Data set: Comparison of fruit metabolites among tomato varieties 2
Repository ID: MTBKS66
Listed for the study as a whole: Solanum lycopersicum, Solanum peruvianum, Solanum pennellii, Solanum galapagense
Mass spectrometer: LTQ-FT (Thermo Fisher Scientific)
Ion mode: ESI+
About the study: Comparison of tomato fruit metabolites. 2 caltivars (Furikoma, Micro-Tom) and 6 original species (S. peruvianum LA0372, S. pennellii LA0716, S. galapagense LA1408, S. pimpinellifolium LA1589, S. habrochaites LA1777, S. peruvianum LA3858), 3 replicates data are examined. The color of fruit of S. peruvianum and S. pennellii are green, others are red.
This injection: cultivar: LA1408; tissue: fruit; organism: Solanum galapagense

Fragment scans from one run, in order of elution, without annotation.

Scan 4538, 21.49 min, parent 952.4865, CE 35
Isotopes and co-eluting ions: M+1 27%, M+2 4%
over 25%: 763.3043 822.9871 845.3102 920.3890. 5 to 25%: 392.3121 554.3139 613.1748 616.1587 668.3881 679.1360 736.5723 755.2963 775.1557 791.3317 804.7978 819.5337 827.2657 830.4774 877.1677 913.2709 916.4647 935.2370.

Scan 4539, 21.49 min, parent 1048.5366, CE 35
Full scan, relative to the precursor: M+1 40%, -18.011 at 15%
over 25%: 432.4408 594.4944 1002.4690 1032.5048. 5 to 25%: 414.3389 576.4017 756.4132 888.5547 918.5431. up to 5%: 366.3952 384.4310 396.3683 474.4999 540.4108 546.3798 558.4024 720.1672 726.5698 738.5480 870.6346 900.6339 1014.5558.

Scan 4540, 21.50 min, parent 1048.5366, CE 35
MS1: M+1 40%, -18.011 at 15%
over 25%: 430.2945 1030.4318. 5 to 25%: 394.3474 412.4092 435.3239 574.2408 592.4386 736.4565 754.4323 886.4589 916.5743 1029.2986 1031.5891. up to 5%: 428.3242 574.8448 590.4809 591.5859 868.4309 885.4623 898.6443 915.7632 1002.4735.

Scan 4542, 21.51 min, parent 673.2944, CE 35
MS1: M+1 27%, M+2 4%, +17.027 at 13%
over 25%: 372.9573 424.9770 472.8984 573.8021 613.1795 614.8135 628.9772 654.7025 656.1776. 5 to 25%: 365.3020 406.9719 486.7939 492.3795 528.0407 530.2148 544.6010 556.6148 598.4844 637.1280 655.3752 658.4752 664.3890.

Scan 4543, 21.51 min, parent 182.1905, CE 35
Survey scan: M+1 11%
over 25%: 83.1145. 5 to 25%: 55.0807 98.0477. up to 5%: 152.1785.

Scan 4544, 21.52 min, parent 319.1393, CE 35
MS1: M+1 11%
over 25%: 127.0344 231.0908 283.0913 301.0145. 5 to 25%: 142.9407 213.2466 220.1301 232.9198 247.1996 263.1869 273.0325 291.3377 302.1129 307.3796 310.8793. up to 5%: 162.1941 195.1613 227.0522 236.2433 237.1049 238.0121 261.1677.

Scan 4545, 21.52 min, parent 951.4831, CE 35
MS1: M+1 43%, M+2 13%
over 25%: 384.0744 427.2734 479.3896 614.9734 631.5472 639.2178 640.1099 745.4235 777.6185 789.4784 804.2505 903.9684 918.8973 933.4498 934.0947. 5 to 25%: 356.7892 445.2115 862.5251 901.4138 930.5563.

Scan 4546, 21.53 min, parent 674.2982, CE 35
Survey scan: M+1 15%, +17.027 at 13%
over 25%: 307.2612 413.3020 429.2676 503.3550 518.6517 520.3940 525.0172 538.4266 608.4470 638.2370 651.7772 656.1586. 5 to 25%: 253.1019 281.9560 328.3557 336.0484 377.0886 493.1428 527.2299 594.2245 640.2974 644.3755.

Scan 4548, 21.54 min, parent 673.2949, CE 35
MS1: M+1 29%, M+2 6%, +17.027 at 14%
over 25%: 440.1063 496.0012 504.7695 505.7460 576.6075 655.5207 656.4985 657.8297. 5 to 25%: 315.0008 319.3622 332.3990 334.3094 361.0468 365.1378 420.4762 469.0293 559.8078 566.1478 584.3173 589.0275 641.2900 643.2454.

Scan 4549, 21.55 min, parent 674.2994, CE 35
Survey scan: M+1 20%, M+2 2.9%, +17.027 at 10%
over 25%: 298.1249 298.8437 300.0662 317.2147 386.0500 435.2925 448.2439 452.1548 473.1222 480.3140 492.1915 500.4487 512.0777 515.2905 525.3656 527.7805 549.3612 612.4692 656.3936. 5 to 25%: 481.2248 615.2692 651.5383.

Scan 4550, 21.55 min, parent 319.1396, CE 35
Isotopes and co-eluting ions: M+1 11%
over 25%: 126.9858 188.8676 231.0114 300.3250 301.3046 312.9674. 5 to 25%: 97.1321 108.9025 197.1396 200.9467 213.1084 235.0194 248.9485 273.3421 275.1067 277.3197 282.2696 283.0652 288.2516 291.1749 302.2484 307.9011.

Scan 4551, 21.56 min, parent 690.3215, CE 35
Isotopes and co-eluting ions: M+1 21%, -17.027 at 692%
over 25%: 528.3323 604.6649 672.0280 673.8127. 5 to 25%: 215.0745 285.1782 329.1768 344.3286 371.4008 389.1201 494.9028 510.2928 521.6388 577.3053 578.3077 644.3739 652.1375 652.8859 654.5245 673.1136 674.9173 680.7877.

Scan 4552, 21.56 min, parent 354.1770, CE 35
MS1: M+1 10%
over 25%: 231.0060 319.0471. 5 to 25%: 127.1080 249.1100 301.1027 318.2867. up to 5%: 105.0239 212.8192 233.0884 265.9784.

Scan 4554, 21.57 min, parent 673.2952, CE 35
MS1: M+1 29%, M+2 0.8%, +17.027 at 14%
over 25%: 251.0162 255.1608 334.8653 419.3363 420.2494 430.3436 468.3032 474.1164 476.8513 511.0878 534.3670 549.3178 555.9725 641.1613 643.9121 654.9645. 5 to 25%: 331.0787 337.3347 431.4627 543.0050 566.6666 578.5334.

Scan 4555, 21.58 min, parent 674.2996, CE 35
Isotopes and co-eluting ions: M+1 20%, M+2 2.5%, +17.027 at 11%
over 25%: 391.1418 431.8231 512.2930 540.7940 543.2431 553.5837 566.7504 584.5120 599.2148 612.1839 613.5825 621.2122 630.7639 633.1689 642.1266 656.2216. 5 to 25%: 415.1162 433.0818 460.1862 476.2920 493.3118 500.0842.

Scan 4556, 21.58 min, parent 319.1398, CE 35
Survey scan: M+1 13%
over 25%: 127.0324 231.1920 301.1325 302.1581. 5 to 25%: 188.8516 197.1011 211.0254 248.1427 257.1147 274.1599 287.2221 304.1346. up to 5%: 123.0842 166.0441 168.9818 181.1793 200.8788 221.1791 233.0991 260.2621 288.7388 291.2776.

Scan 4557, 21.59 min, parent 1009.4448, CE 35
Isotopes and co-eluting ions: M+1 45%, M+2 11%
over 25%: 963.3533 991.3550. 5 to 25%: 482.6876 510.9543 515.2098 541.3324 554.2246 652.2871 695.6694 707.3003 718.4867 786.3505 786.9536 811.2625 847.1136 903.5037 967.7886 973.7360. up to 5%: 645.4242.

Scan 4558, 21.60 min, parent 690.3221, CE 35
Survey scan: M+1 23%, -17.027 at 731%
over 25%: 359.0907 510.3805 528.3845 578.5335 672.0253 681.9675. 5 to 25%: 250.1313 354.2643 357.0807 388.2484 389.1741 433.0803 523.9076 527.0070 556.0511 558.3621 559.6333 568.4207 577.1735 614.8832 653.6152 654.3540.

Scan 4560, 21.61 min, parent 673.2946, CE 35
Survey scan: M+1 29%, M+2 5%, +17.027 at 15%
over 25%: 394.7628 420.2966 445.3998 460.8519 469.2383 489.3243 491.4205 508.1428 510.9403 525.9383 533.2603 599.7864 629.3652 636.9692 641.0114 643.1006 644.9622 654.6707. 5 to 25%: 319.3459 320.3245 517.3644 655.4010.

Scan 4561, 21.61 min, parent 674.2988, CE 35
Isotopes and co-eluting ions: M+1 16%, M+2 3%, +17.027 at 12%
over 25%: 313.3445 359.2696 426.4695 502.9755 512.3459 519.4071 521.4069 600.6460 611.4066 629.9368 633.0197 644.9313 656.0676. 5 to 25%: 250.1755 295.3326 336.2718 388.1107 400.3747 530.3976 555.0488 581.1372 642.5049.

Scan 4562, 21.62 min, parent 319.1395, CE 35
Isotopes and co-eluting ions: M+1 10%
over 25%: 231.0920 273.1410 291.0842 301.2599 302.1426. 5 to 25%: 109.0622 197.2186 207.0129 213.0498 215.0959 216.0583 225.1695 232.7699 242.9092 259.1173 261.2366 263.1124 289.1139 302.8882 304.1401 305.1185 311.0063.

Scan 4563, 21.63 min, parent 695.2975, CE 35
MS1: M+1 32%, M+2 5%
over 25%: 645.1443 677.1379. 5 to 25%: 520.1884 663.1756. up to 5%: 462.3765 480.2300 488.2260 506.0768 538.1144 601.2728 609.2341 627.1459 641.2181 659.1669.

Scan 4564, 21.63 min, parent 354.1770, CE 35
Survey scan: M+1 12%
over 25%: 231.1209 318.9213. 5 to 25%: 105.1243 127.1033 249.0595 301.0935. up to 5%: 197.0901 213.1073 233.0895 248.1297 266.1732.

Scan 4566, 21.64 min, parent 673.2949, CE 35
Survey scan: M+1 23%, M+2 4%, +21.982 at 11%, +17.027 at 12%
over 25%: 367.3176 401.1497 425.3224 429.8744 436.2543 459.3701 486.0685 499.1714 505.9507 520.3706 522.7144 587.1246 591.7562 626.4807 655.5354. 5 to 25%: 447.1957 476.0638 507.4350 530.2858 542.4781 580.7001 641.2627.

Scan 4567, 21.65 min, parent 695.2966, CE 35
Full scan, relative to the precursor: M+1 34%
over 25%: 645.1732 677.1841. 5 to 25%: 520.0646 663.1640. up to 5%: 293.2451 462.0942 480.2681 488.0250 506.1132 524.0281 531.2881 538.1469 617.1273 627.2595 641.1724 659.2603.

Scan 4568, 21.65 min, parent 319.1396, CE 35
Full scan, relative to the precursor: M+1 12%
over 25%: 261.2808 291.1258 301.3156 302.1959. 5 to 25%: 127.0507 177.1242 178.0439 180.2338 187.1919 190.0983 193.2466 216.1318 217.2287 231.0471 237.1479 263.2738 265.2704 272.9779 275.9870 283.2728 285.1064 309.9190.

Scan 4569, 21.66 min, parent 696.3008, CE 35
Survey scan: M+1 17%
over 25%: 646.1407 678.1040. 5 to 25%: 521.1075 664.0582. up to 5%: 293.1940 462.1469 463.1764 481.3600 489.2302 506.1263 507.1526 520.1592 538.4700 539.3416 602.2632 609.9063 628.1655 642.0512 660.1349.

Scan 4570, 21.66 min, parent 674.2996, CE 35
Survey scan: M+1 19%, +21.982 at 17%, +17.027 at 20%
over 25%: 376.1483 493.9074 522.6868 542.3303 575.2079 656.0000 664.2432. 5 to 25%: 284.1718 348.0827 389.0381 404.0088 459.1476 482.7564 509.4036 543.0117 592.7175 599.4660 608.0828 630.2943 638.3199 640.6646 647.2880.

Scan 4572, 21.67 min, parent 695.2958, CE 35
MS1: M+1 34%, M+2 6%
over 25%: 645.2252 677.0878. 5 to 25%: 520.0714 627.1816 663.2302. up to 5%: 222.2317 293.3616 462.1717 480.1714 488.2703 506.1240 524.1464 538.2200 601.2106 609.3057 617.1005 641.2343 659.2149.

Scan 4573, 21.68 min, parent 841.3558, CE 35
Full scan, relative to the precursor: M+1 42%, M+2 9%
over 25%: 647.1641 679.1640. 5 to 25%: 464.2521 522.1865 629.1915 643.1271 773.2982 809.2505. up to 5%: 315.2101 401.2313 490.0771 508.1351 525.9051 587.1855 611.1454 619.1769 626.3263 652.3118 661.1325 684.1710 791.0965.

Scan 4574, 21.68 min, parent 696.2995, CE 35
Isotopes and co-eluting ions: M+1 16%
over 25%: 646.2010 678.2441. 5 to 25%: 521.1789 628.1767 645.5435 664.1807 677.5168. up to 5%: 222.0871 293.1427 457.2503 463.1278 489.2781 507.1622 520.2778 531.2488 539.1714 602.3319 610.2359 618.1873 642.1802 659.8349 663.1027.

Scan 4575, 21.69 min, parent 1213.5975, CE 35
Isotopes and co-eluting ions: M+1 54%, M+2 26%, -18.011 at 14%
over 25%: 570.5060 756.4413 1101.3682 1195.7325. 5 to 25%: 825.4888 1172.3564.

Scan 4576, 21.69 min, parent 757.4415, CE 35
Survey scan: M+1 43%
over 25%: 415.1745 553.3174 595.3659 682.3094 727.9594 739.1627. 5 to 25%: 255.2361 307.1859 343.1250 363.2521 432.8201 444.2808 480.1534 491.4562 505.8118 511.2170 560.4234 605.4200 634.2755 713.4573 722.6362 743.1177.

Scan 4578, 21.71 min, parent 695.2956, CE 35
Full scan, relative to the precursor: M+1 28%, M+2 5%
over 25%: 645.2991 677.1582. 5 to 25%: 520.1265 663.1670. up to 5%: 222.2251 293.2978 457.2589 462.3102 474.3673 480.1837 488.1890 506.0312 524.0121 531.3282 538.2234 601.2928 627.1830 641.2437 659.0503 678.2746.

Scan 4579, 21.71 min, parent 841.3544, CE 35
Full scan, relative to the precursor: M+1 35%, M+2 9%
over 25%: 647.2072 679.2631 809.1791. 5 to 25%: 464.2953 490.2259 522.1716 643.2817 678.6509 773.2009. up to 5%: 401.1961 508.0932 587.4321 603.1754 611.2380 619.2560 626.2014 629.0837 652.3127 661.0779 684.1482 791.3348 823.1191.

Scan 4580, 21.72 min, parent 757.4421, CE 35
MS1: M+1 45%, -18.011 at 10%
over 25%: 415.4092 470.1845 554.3212 560.1177 569.1539 608.3569 610.7154 646.9736 664.3349 682.2638 709.2451 738.1992 739.5066. 5 to 25%: 294.9984 465.1847 524.2325 529.3195 551.5446 577.3394 595.2307 620.1517 692.2670.

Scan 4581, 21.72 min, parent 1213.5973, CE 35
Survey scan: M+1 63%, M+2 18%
over 25%: 453.3209 624.4601 722.4763 977.3301 1049.2252 1195.2766.

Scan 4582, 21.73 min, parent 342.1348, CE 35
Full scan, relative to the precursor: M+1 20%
over 25%: 325.1034. 5 to 25%: 147.0661 204.0978 205.1337 222.0862 306.1607 324.3485. up to 5%: 122.1178 164.0917 274.0716 307.2322 313.1365.

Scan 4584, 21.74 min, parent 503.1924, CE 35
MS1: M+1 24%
over 25%: 175.1888 311.1621 323.2032 325.2330. 5 to 25%: 161.0793 163.1509 291.1625 341.0037. up to 5%: 147.0906 178.9876 187.0745 199.1584 201.1648 217.1629 263.1717 279.1444 295.0168 485.1374.

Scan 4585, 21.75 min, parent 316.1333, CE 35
over 25%: 299.1127. 5 to 25%: 187.1017 270.1891 298.2889. up to 5%: 170.1957 188.1559 216.1446 271.2023.

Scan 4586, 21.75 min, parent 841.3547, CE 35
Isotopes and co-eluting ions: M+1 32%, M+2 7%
over 25%: 679.1407 809.2078. 5 to 25%: 464.0970 490.2090 522.2183 629.2421 643.2509 647.3095 773.1696. up to 5%: 507.9287 513.8959 587.1968 603.2327 619.2014 646.6748 652.3268 661.1623 684.2192 760.9586 784.2276 791.1990 823.1957.

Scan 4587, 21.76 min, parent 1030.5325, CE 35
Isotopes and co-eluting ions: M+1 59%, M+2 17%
over 25%: 574.3970 898.4299. 5 to 25%: 394.3675 412.4021 736.4921 868.4695 899.4486 1002.5171. up to 5%: 413.4205 575.3917 737.5772 869.4974 940.4832 1003.6355 1012.5474.

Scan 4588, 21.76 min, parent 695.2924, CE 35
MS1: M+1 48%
over 25%: 645.2576 677.0900. 5 to 25%: 222.2102 293.2964 474.2551 520.1623 531.4189 538.1156 627.3439 659.2423 663.1271 676.4256 678.4660. up to 5%: 457.1794 480.2681 488.1461 506.0777 513.1639 524.1906 601.2080 609.4825 635.1481.

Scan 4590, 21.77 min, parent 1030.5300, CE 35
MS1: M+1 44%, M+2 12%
over 25%: 574.4149 898.4391. 5 to 25%: 394.3980 412.4163 736.4924 868.5034 899.4272. up to 5%: 413.4433 575.3894 737.4562 869.3878 940.4148 998.3945 1002.6265 1012.4907.

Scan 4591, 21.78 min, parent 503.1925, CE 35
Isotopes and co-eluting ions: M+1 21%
over 25%: 175.1066 323.1258 325.1158. 5 to 25%: 163.1294 291.1755 311.1375 341.0283 485.1896. up to 5%: 161.1465 179.1057 187.1518 199.2202 201.0790 217.0795 255.2103 261.1537 365.1486 374.1044 426.3584 457.6966 459.2024 486.0565.

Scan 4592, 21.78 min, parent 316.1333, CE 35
over 25%: 299.1049. 5 to 25%: 187.1422 270.1219 298.2959. up to 5%: 170.1539 188.0782 216.0519 271.2397.

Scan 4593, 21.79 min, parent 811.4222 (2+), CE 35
over 25%: 680.2754 736.8987. 5 to 25%: 666.4058 681.0226 722.9372 737.9319 788.5447 793.6533 1066.4612 1165.4441 1166.4642 1222.5596. up to 5%: 538.1702 728.1174 728.9478 779.9006 794.4194 802.0320 995.4587 1065.5339 1164.4158 1223.5898.

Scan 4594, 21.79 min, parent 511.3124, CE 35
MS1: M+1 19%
over 25%: 295.0942 349.1180 493.2296. 5 to 25%: 313.2105 330.8909 465.6654. up to 5%: 212.8780 226.1071 259.1699 277.1951 283.1342 297.2252 298.8484 342.2537 373.2605 379.0451 391.0959 446.2295 450.2181 466.9239 473.6791 502.6125.

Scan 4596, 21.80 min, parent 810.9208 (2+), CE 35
over 25%: 679.7877 680.4886 736.5584. 5 to 25%: 665.7492 666.4734 722.5695 737.5345 787.7739 788.5532 793.1236 994.3835 1065.4181 1164.5217 1165.5220 1221.4562. up to 5%: 308.2487 727.7043 793.9417 801.6110 995.4705 1066.4375 1222.6169.

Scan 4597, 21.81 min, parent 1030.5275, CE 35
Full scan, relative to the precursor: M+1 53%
over 25%: 898.4199. 5 to 25%: 394.3089 412.3538 574.3613 736.5051 868.4470 899.5299. up to 5%: 395.2838 413.4182 542.4484 575.4468 706.4576 735.8824 737.5090 867.4794 869.5074 998.4674 1002.4847 1012.5022.

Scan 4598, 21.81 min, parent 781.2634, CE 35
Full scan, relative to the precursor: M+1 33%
over 25%: 315.1374 317.2089 479.1194 619.2029 628.1960 632.1193 658.2607 763.2466. 5 to 25%: 272.9691 303.1389 345.1804 468.2024 470.4402 494.1749 496.1016 523.2494 601.3961 610.1826 616.2247 640.1877 721.4650 737.3240.

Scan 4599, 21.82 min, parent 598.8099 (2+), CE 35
over 25%: 400.3292 418.0013 436.2999 561.9977 580.1877. 5 to 25%: 256.2943 257.4296 273.1205 274.1619 286.9347 325.0812 350.0492 420.5168 437.4625 439.3222 505.9461 517.2914 518.0626 533.4339 544.3264 562.8500 581.2701.

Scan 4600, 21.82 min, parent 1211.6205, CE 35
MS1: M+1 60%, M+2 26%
over 25%: 593.5470 666.2620 964.2610 1034.8325 1035.6572 1049.4438 1193.5208. 5 to 25%: 635.4098 755.5470 821.3328 869.6533 896.8241 914.3920 1047.6309 1052.8347 1078.6790 1151.7998 1194.5685. up to 5%: 962.7882.

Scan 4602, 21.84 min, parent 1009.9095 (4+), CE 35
over 25%: 964.9578 971.7333 973.6436 976.1404 980.7421 1167.9238 1173.8790 1195.3376 1212.2340 1220.4381 1266.5271 1301.1427 1306.8413 1307.4515. 5 to 25%: 969.0758 992.0167 993.7463 1173.2434 1201.0989 1201.9778 1206.6034 1295.3804.

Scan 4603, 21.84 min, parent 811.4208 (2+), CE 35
over 25%: 680.2023 736.8189. 5 to 25%: 666.1732 680.9414 722.7901 723.5950 727.9825 737.5335 788.5363 793.6953 1066.4901 1164.4376 1165.5140 1222.5059. up to 5%: 308.2251 667.0089 794.5538 995.4744 1065.4999 1166.5156 1221.5321 1223.4838.

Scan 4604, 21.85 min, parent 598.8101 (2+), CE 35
over 25%: 417.9481 436.2288 518.0965 543.9702 562.1112 580.1431. 5 to 25%: 273.2615 274.2462 386.1718 399.2565 400.2898 419.2458 434.6865 437.4784 446.3390 453.8499 493.9919 500.1174 536.2932 581.1445 589.8372 718.1046.

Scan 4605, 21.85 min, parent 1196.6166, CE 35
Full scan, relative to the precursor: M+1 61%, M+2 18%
over 25%: 1178.5100. 5 to 25%: 416.4303 578.5037 1016.5940 1034.5334. up to 5%: 398.3296 560.4086 740.4438 872.4629 902.5317 1179.5011.

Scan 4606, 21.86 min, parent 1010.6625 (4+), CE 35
over 25%: 969.5823 973.8182 976.3750 980.8999 1167.7185 1174.1938 1201.6418 1212.6312 1301.7169 1307.2349 1307.9459. 5 to 25%: 964.9747 994.1199 996.3942 1135.2231 1206.1906 1211.9485 1220.4343 1221.0762 1266.5386 1295.8497 1301.0582.

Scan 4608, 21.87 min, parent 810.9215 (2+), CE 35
over 25%: 666.0336 680.0264 722.5694 736.2764 737.0745 788.1058 1164.5198. 5 to 25%: 308.3625 666.9130 680.8425 723.3934 728.0886 789.0040 793.2427 794.0335 994.4301 1065.4824 1066.6270 1165.5317 1221.4259 1222.6123. up to 5%: 995.4924.

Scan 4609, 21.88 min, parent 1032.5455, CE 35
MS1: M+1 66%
over 25%: 1014.4739. 5 to 25%: 396.3886 414.4570 576.3921 900.4781. up to 5%: 558.4110 708.4769 738.5705 870.5844 882.4562 1015.3179.

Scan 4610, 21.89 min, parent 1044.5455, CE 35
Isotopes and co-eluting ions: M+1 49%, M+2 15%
over 25%: 1026.4457. 5 to 25%: 912.3939 1027.3110. up to 5%: 390.3252 391.4534 426.4145 570.3856 588.4989 750.6854 864.3652 882.4563 883.6437 894.1466.

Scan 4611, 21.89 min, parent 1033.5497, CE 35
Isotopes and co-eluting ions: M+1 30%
over 25%: 1015.5165. 5 to 25%: 577.4830 901.6047. up to 5%: 378.3653 379.4443 396.4897 397.3181 414.4206 558.4056 559.4410 576.5819 709.2314 739.5061 871.4835 883.5060 900.9967 1016.4028.

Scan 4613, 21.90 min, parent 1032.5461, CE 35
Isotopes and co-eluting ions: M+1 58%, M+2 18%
over 25%: 1014.4727. 5 to 25%: 396.4290 414.3907 576.4158 900.4081. up to 5%: 378.3118 558.4583 738.4437 852.5786 870.3890 882.3481 1015.3715.
